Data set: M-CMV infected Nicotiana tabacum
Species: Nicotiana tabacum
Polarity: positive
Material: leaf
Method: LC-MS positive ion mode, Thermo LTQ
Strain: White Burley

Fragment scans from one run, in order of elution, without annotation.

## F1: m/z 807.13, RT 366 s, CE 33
386.45 545
497.72 239
507.75 446
517.62 236
523.64 667
524.54 220
550.80 357
638.72 453
665.54 277
773.74 999

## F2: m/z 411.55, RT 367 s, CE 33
127.82 338
141.08 342
213.15 411
253.01 999
255.70 869
299.17 317
380.55 427
392.70 804
393.64 597
394.41 316

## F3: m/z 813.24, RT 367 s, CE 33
417.43 999
418.45 207

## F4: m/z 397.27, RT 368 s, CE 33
153.00 999
153.95 543
155.13 43
264.91 217
265.82 435

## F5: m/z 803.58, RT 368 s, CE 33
519.35 999
520.43 527
521.42 140
523.48 680
524.46 375
525.52 64

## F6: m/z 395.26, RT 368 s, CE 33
152.85 999
264.24 79
264.97 250

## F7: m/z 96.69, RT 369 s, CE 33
95.87 999
96.84 526

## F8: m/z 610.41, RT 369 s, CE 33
267.14 101
284.95 73
313.34 999
337.40 599
355.19 762
356.29 99
575.52 773
591.56 74
592.49 96
593.54 217

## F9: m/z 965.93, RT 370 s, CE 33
519.50 69
525.58 40
681.56 999
682.55 276
687.67 401
688.65 122
803.69 87

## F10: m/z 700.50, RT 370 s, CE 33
429.43 62
682.89 115
683.60 999

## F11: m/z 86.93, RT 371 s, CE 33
86.04 107
86.89 999

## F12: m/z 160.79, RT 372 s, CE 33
127.75 73
128.95 999
142.92 135
144.01 59
161.00 32
